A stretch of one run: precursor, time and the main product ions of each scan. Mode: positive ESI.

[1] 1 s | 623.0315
540.007 100
623.031 92
477.989 38
558.017 31
393.970 23
475.994 22
455.987 20
415.971 13
413.977 13
331.955 12
351.960 9
541.002 9
457.981 8
289.944 7
291.939 6
353.952 5
478.990 5
287.949 5

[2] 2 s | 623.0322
540.006 100
623.033 88
477.990 39
558.017 29
475.992 25
393.968 24
455.983 17
413.978 17
415.974 14
541.006 13
331.952 10
351.961 10
289.943 9
457.987 7
290.927 6
287.948 6
269.936 5
353.955 5

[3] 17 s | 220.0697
104.105 100
160.995 27
105.108 13
186.073 5
220.069 4
154.091 4
114.061 3
164.051 3
150.019 3
210.024 3
199.999 3
166.051 2
109.063 2

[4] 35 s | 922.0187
922.018 100
280.089 13
296.060 10
236.043 7
185.948 7
104.106 5
288.111 5
412.099 5
465.039 5
249.089 5

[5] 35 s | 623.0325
540.007 100
623.032 79
477.986 42
558.016 32
475.992 27
455.987 22
393.972 18
413.977 17
415.976 15
331.953 11
541.010 10
351.960 8
289.941 7
291.941 6
125.991 5
353.956 5
478.992 5
290.922 5

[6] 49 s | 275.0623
217.009 100
185.037 97
153.066 29
167.029 17
198.996 17
176.054 15
186.039 11
152.071 11
259.013 10
140.059 9
217.998 9
215.015 9
183.022 9
216.002 8
138.064 7
216.083 7
189.102 7
171.002 6

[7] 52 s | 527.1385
243.035 100
199.047 78
244.042 19
150.060 11
171.056 11
200.046 10
172.032 9
275.056 8
111.995 7
104.045 6
187.027 6
110.072 5
164.056 5
148.069 5
139.129 5
148.040 5
185.094 4
204.080 4

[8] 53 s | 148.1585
104.047 100
95.085 11
140.141 7
135.117 6
122.062 6
130.021 5
99.000 5
121.088 5
104.011 5
105.036 4

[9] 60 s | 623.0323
540.006 100
623.032 91
477.989 46
558.016 35
455.990 24
393.968 24
475.993 23
415.976 15
413.977 15
541.008 14
331.951 12
351.960 12
457.980 9
289.946 8
395.969 7
478.982 7
559.023 6
287.949 5

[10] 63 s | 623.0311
540.007 100
623.031 95
477.988 39
558.020 34
475.994 26
393.968 22
455.987 20
413.977 14
415.972 14
331.951 13
541.009 12
351.961 10
289.942 8
478.988 7
457.984 6
291.938 6
329.954 6
559.027 5

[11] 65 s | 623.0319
540.007 100
623.030 92
477.989 40
558.018 38
393.970 26
475.994 25
455.988 23
413.975 18
415.972 15
331.951 13
541.009 13
351.959 10
457.984 8
289.942 8
287.948 7
478.985 6
269.936 6
353.953 6

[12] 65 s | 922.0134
922.014 100
303.095 13
528.000 3
271.065 3
197.025 3
272.070 3
259.040 3
436.120 3
789.944 3
319.937 3
211.060 2
644.012 2
677.981 2
341.997 2
471.059 2
416.983 2

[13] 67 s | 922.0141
922.017 100
303.093 21
243.077 6
303.035 4
213.073 3
271.061 3
789.986 3
678.996 3
391.063 3
590.583 3
396.139 3

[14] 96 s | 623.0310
540.007 100
623.033 88
558.017 38
477.991 36
393.972 28
475.993 26
455.988 24
413.975 16
415.973 14
331.952 12
351.961 12
541.010 11
457.991 6
289.943 6
269.936 5
291.940 5
478.988 5
559.025 5

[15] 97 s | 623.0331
540.006 100
623.032 94
477.989 40
558.020 37
475.994 24
393.969 24
455.987 24
415.971 17
413.975 15
331.955 11
541.007 11
351.958 8
289.941 8
457.982 7
353.957 6
287.945 6
329.960 6
478.989 6

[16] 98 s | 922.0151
922.009 100
303.096 4
677.982 3
220.001 3
378.115 3
494.072 3
310.061 2

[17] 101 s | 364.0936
144.009 100
191.080 63
161.070 55
112.020 42
106.063 31
141.048 25
113.032 24
145.016 15
130.030 15
158.023 12
300.085 11
189.061 11
146.058 11
185.023 11
118.069 10
132.041 10
192.085 10
156.021 10

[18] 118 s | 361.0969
185.037 100
184.054 35
167.022 11
186.039 10
184.991 8
219.019 5
187.046 4
161.066 4
151.114 4
126.001 4
230.029 4
202.071 4
258.024 3
108.093 3
146.039 3
187.986 3
191.094 3
208.047 3

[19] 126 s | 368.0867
235.038 100
153.064 28
217.024 20
135.055 13
161.066 11
236.041 10
274.048 9
178.065 8
234.047 8
253.028 8
106.061 8
320.055 7
218.087 6
186.031 5
201.076 5
227.143 5
285.078 5
160.016 5

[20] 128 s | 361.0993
185.038 100
184.052 29
167.028 19
186.038 19
187.044 5
214.038 3
139.113 3
161.080 3
138.062 3
167.003 2
154.076 2
219.028 2
345.150 2
130.028 2
242.046 2
110.004 2
191.085 2

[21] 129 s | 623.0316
540.006 100
623.032 85
477.989 41
558.016 30
393.969 30
475.994 20
455.987 19
413.977 16
415.970 15
331.953 14
541.009 12
351.957 10
289.944 7
457.983 7
287.949 5
373.963 5
125.991 5
353.955 5

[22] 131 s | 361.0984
185.036 100
184.052 25
186.040 13
167.028 13
219.026 3
187.044 3

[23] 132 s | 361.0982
185.038 100
184.054 25
167.028 11
186.040 7
187.039 6
219.019 5
153.063 3
144.012 3
218.043 2

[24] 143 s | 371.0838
185.035 100
184.050 35
217.008 24
167.024 12
187.030 7
186.029 7
154.047 5
218.998 4
142.978 4
336.041 4
105.051 4
198.998 4
180.958 3
216.023 3
298.175 3
337.041 3
180.060 3
149.965 3

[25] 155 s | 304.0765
185.037 100
167.027 13
184.053 11
186.040 11
219.026 4
187.035 3
138.064 2

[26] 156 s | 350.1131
153.065 100
240.105 18
135.058 18
179.064 9
136.049 9
106.066 8
241.102 8
247.930 8
122.989 8
287.124 8
132.035 7
136.021 7
173.069 7
282.092 7
105.032 6
266.033 6
245.049 6
286.122 6

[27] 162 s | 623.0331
540.004 100
623.032 97
477.989 40
558.021 34
393.969 25
475.993 21
415.973 18
455.990 16
541.008 13
413.976 12
331.953 12
301.071 10
351.961 9
289.946 9
457.987 7
478.987 7
353.954 6
329.957 5

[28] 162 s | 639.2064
191.079 100
218.091 64
130.031 47
320.103 21
118.031 12
303.078 11
189.067 10
219.096 10
192.083 9
201.063 9
147.094 4
190.096 4
321.109 3
132.077 3
190.065 3
146.059 3
394.074 3
193.089 3

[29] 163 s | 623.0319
540.004 100
623.033 87
477.989 34
558.015 30
393.970 24
475.992 24
455.988 16
415.972 15
413.976 14
541.009 12
331.953 12
351.959 10
289.941 7
301.069 6
395.967 6
269.939 6
353.957 6
457.983 6

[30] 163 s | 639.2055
191.080 100
218.091 56
130.031 41
320.105 16
192.081 8
118.031 8
303.078 8
147.093 7
219.094 6
201.067 6
189.067 5
131.033 3
321.114 3
190.093 3
146.055 3
132.025 3
317.052 2

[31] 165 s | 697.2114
191.081 100
346.081 57
218.091 47
144.047 42
302.097 39
300.091 35
158.026 31
130.031 31
189.063 28
235.108 25
320.106 23
347.087 19
235.066 18
303.073 17
377.139 16
328.072 15
144.011 15
203.081 15

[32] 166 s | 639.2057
191.081 100
218.092 55
130.031 46
320.105 16
192.085 9
303.078 9
201.064 8
118.030 8
219.095 7
189.065 6
147.092 5
132.080 4
190.098 3
321.109 3
200.047 2
131.031 2

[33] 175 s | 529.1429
148.041 100
102.037 46
319.067 41
106.065 35
337.087 23
291.078 14
205.059 12
150.039 12
149.045 12
364.103 10
190.041 7
320.068 7
103.041 7
346.079 7
364.074 7
233.061 6
130.034 6
184.038 6

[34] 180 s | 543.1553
148.041 100
102.036 71
319.070 45
346.084 24
205.059 16
149.047 16
364.096 14
233.042 12
318.097 12
320.070 11
291.076 10
290.100 9
173.090 9
162.025 9
438.059 8
241.029 7
336.104 7
106.067 7

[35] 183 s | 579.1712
185.036 100
184.053 82
218.041 26
219.025 11
167.028 11
186.043 10
547.138 8
200.050 6
187.037 4
548.141 4
220.033 4
153.064 3
286.110 2
312.094 2

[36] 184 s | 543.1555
148.043 100
102.035 48
319.073 41
346.084 19
364.089 16
106.062 12
318.091 12
185.041 10
347.094 10
205.047 9
291.071 9
103.041 8
365.111 8
320.062 7
184.058 7
241.029 6
205.071 6
321.084 6

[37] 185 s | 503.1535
185.036 100
184.054 31
318.088 21
272.081 17
187.052 16
353.074 9
167.026 9
186.039 8
320.100 5
319.093 4
335.061 3
166.045 3
219.024 3
153.063 3
274.098 3
352.081 3
273.086 3
188.059 2

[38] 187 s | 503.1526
185.037 100
184.054 33
318.088 21
187.051 18
186.043 12
272.088 10
167.026 9
186.068 5
320.091 5
219.026 5
353.076 4
133.083 4
166.037 3
319.087 3
309.079 3
352.083 3
394.080 3
180.060 3

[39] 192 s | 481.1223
185.037 100
219.026 44
318.095 30
461.309 21
167.026 15
346.078 13
187.050 12
272.088 11
217.002 11
216.066 10
320.093 10
162.087 10
386.270 9
352.156 8
243.100 7
479.302 7
261.081 6
218.084 6

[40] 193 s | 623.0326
540.006 100
623.032 94
477.991 39
558.018 32
475.995 29
393.968 24
455.986 22
413.980 18
415.973 14
331.954 13
541.010 10
351.960 8
457.983 7
125.990 7
559.021 6
353.955 6
289.943 6
478.990 5

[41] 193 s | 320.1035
185.038 100
147.093 54
191.079 36
199.052 33
218.092 31
201.066 24
132.080 23
184.054 18
167.029 16
186.041 15
106.063 13
173.070 13
118.034 9
148.097 8
200.046 8
153.062 8
130.034 8
146.061 7

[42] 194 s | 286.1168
153.066 100
135.054 20
154.069 11
106.062 8
240.113 4
107.056 4
152.081 3

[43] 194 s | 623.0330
540.008 100
623.033 88
477.989 44
558.017 32
393.970 27
475.996 23
455.988 21
413.975 14
415.974 14
331.954 13
541.005 9
457.988 8
289.945 7
351.959 7
539.902 6
353.955 6
333.947 6
559.016 6

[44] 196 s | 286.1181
153.064 100
135.051 31
106.066 14
240.120 8
136.058 7
107.054 7
154.071 5
270.964 5
185.036 4
268.976 4
139.051 4
134.066 3
239.075 3
105.034 2
178.042 2
215.007 2
136.083 2

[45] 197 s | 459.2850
441.275 100
459.287 32
442.277 23
384.215 6
366.227 6
397.289 5
443.252 4
426.101 4
443.278 4
187.031 3
239.085 3
267.074 3
457.270 3
457.116 3
397.255 3
185.084 3
269.032 3
441.145 3

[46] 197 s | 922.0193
922.019 100
410.080 12
184.051 8
677.985 5
114.065 4
217.028 4
448.234 4
467.141 4
503.160 4
416.162 3
534.976 3
102.092 3
264.141 3
396.690 3
669.808 3
286.075 3
789.998 3
112.092 3

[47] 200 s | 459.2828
267.074 100
239.080 77
426.110 59
441.273 48
160.042 27
398.116 24
284.082 23
152.034 21
444.125 20
442.276 15
293.058 15
459.282 13
241.096 12
114.036 11
132.043 9
285.086 8
265.061 7
106.065 7

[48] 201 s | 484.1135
245.071 100
422.113 48
246.076 23
378.125 23
310.197 11
137.055 11
360.113 11
423.100 9
176.023 8
207.143 7
370.089 7
263.079 6
370.061 6
379.123 6
186.148 6
326.090 5
309.074 5
333.066 5

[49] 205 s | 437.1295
185.037 100
184.053 44
318.090 36
272.084 21
167.028 19
186.039 9
319.093 6
187.038 6
219.023 5
273.086 4
106.062 3

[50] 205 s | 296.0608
144.065 100
102.038 75
130.031 52
98.057 43
102.008 9
131.033 9
185.041 7
176.040 7
177.094 7
187.048 7
192.051 6
137.046 6
145.066 6
145.101 6
105.996 6
135.117 5
132.025 5
134.989 5

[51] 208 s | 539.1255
185.038 100
186.041 22
184.052 19
233.055 15
187.046 14
205.059 12
219.026 10
190.060 9
148.038 9
102.035 7
346.084 7
319.066 7
318.082 7
106.067 7
161.064 7
272.089 7
219.085 6
124.051 6

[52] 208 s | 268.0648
185.037 100
106.063 98
217.014 97
153.066 67
187.052 47
184.047 23
135.052 23
152.080 21
219.024 21
167.027 20
121.065 20
218.002 18
183.027 17
201.021 15
166.043 14
198.997 13
154.069 12
164.029 12

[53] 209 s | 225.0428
225.042 100
207.035 15
191.000 8
209.016 7
210.017 3
192.974 2
208.034 2
210.999 2
171.016 1
191.976 1
208.003 1
146.969 1
125.007 1
164.089 1
123.071 1
192.047 1
127.005 1

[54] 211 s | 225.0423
225.042 100
207.034 7
191.007 6
137.068 5
208.982 4
191.998 4
153.066 4
105.055 4
185.069 4
185.049 4
207.013 4
209.081 3
192.983 3
178.040 3

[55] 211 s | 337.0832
105.031 100
217.064 17
173.073 16
106.039 9
162.051 9
189.066 5
218.063 5
130.032 4
150.101 4
174.072 3
114.042 3
145.102 3
204.031 3
135.056 3
173.019 3
245.098 3
187.054 3
113.034 3

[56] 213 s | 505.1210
185.037 100
318.090 32
217.009 22
184.052 13
186.040 9
272.084 9
319.090 7
167.027 5
187.033 5
350.064 4
106.062 3
218.006 3
153.067 2

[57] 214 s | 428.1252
257.035 100
201.125 53
247.133 39
150.084 17
258.037 17
219.138 15
165.986 13
256.997 13
208.037 10
185.030 9
249.139 9
202.135 8
185.048 8
165.079 8
194.079 7
170.071 7
189.065 7
118.093 6

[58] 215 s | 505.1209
185.038 100
318.089 27
184.053 20
217.010 20
186.041 9
272.087 7
167.027 6
187.035 5
106.064 4
336.040 3
319.093 3
198.999 3
218.014 3
350.052 3
218.090 2
318.019 2

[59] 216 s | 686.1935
318.088 100
185.036 45
319.088 24
352.075 23
351.068 17
272.083 15
286.117 14
622.027 9
320.086 9
306.075 8
271.112 8
353.068 7
186.042 7
301.117 7
305.064 6
317.103 6
318.012 6
334.084 6

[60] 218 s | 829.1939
191.142 100
208.169 82
121.063 47
149.094 24
135.079 22
192.143 13
209.173 11
622.029 10
191.100 9
122.067 6
148.044 5
104.109 4
621.976 4
502.273 4
299.091 4
150.097 4
193.167 3
781.290 3

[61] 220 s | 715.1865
201.033 100
334.084 87
316.074 79
183.022 64
318.087 23
288.081 20
286.118 18
697.169 18
335.086 16
368.072 16
317.077 15
185.036 15
106.064 13
350.059 13
202.036 11
270.065 11
200.050 9
546.103 9

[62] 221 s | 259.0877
185.037 100
121.063 29
106.064 23
187.051 22
186.041 20
167.027 18
184.051 18
153.067 11
225.040 8
149.059 7
104.047 7
219.026 6
166.040 6
164.070 6
139.047 4
218.020 4
135.053 4
186.006 3

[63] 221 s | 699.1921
185.037 100
318.091 54
352.078 15
219.025 12
699.190 10
186.040 10
681.174 10
319.094 8
272.084 8
187.036 7
548.127 6
184.053 6
682.177 4
320.089 4
353.075 3
106.064 3
167.025 3
306.076 2

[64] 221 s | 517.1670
185.037 100
332.105 23
184.053 21
272.082 21
187.052 13
167.027 12
186.040 9
121.065 8
149.058 8
274.102 7
334.121 6
285.105 6
273.081 6
205.057 6
333.087 5
232.072 5
225.048 5
106.064 5

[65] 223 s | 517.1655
185.038 100
184.055 35
332.096 23
180.064 23
285.112 20
272.083 18
205.064 17
106.063 17
167.028 17
186.040 16
201.032 14
187.050 13
225.048 11
149.059 11
274.107 10
132.048 10
334.096 9
121.061 8

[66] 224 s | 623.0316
623.031 100
540.007 97
477.987 35
558.015 32
393.969 23
455.985 21
475.991 20
415.971 18
413.978 13
541.007 13
331.956 10
351.961 8
289.943 6
478.995 6
287.947 5
291.936 5
329.955 4
333.948 4

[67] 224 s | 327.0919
185.036 100
106.064 42
183.019 41
135.043 37
201.029 24
217.008 20
187.051 19
318.092 19
107.044 17
272.084 16
153.065 13
186.047 11
167.028 11
184.053 11
233.032 11
275.083 8
257.031 7
203.045 6

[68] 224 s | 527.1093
217.009 100
185.037 43
153.066 14
315.229 14
297.218 13
219.005 13
318.090 12
218.014 11
219.025 10
350.058 9
286.118 9
351.249 9
279.214 9
198.996 7
106.066 7
240.114 7
273.110 6
298.223 6

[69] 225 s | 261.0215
185.038 100
184.053 20
121.063 17
135.057 16
167.024 14
225.043 11
153.061 11
165.028 8
121.034 8
187.057 8
147.115 7
106.059 7
226.044 7
219.018 7
119.087 7
174.035 7
169.096 6
186.042 6

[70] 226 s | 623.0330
540.006 100
623.032 91
558.014 33
477.991 31
393.971 23
475.994 23
455.987 17
415.970 14
413.976 13
541.009 11
331.955 9
289.944 8
351.958 7
333.953 6
395.965 6
457.979 5
478.991 5
373.962 4

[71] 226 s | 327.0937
185.038 100
106.063 50
183.021 31
135.044 27
201.034 19
186.043 16
187.051 13
184.049 13
233.036 13
318.088 13
176.038 12
272.087 12
153.069 12
107.048 11
167.027 10
102.036 10
251.051 8
104.053 8

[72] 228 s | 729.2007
334.084 100
201.034 62
316.074 61
183.022 34
368.072 22
185.038 22
697.171 21
318.087 20
350.063 17
286.115 15
270.066 14
679.157 13
335.085 13
317.074 13
288.079 12
200.050 9
106.064 9
285.108 9

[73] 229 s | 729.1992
334.085 100
201.033 100
316.078 85
318.084 41
335.090 30
185.038 28
368.073 27
288.079 26
183.023 24
697.156 22
106.064 22
350.053 19
286.116 18
679.154 14
202.038 14
270.062 14
285.091 12
317.075 11

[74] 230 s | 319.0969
185.037 100
106.065 41
135.043 19
272.085 11
167.027 10
186.042 10
187.053 10
107.047 9
184.054 8
219.023 6
309.081 5
153.067 5
274.102 3
169.041 3
107.069 2
152.071 2
188.049 2

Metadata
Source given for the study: animalia
Acquired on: maXis
Preparation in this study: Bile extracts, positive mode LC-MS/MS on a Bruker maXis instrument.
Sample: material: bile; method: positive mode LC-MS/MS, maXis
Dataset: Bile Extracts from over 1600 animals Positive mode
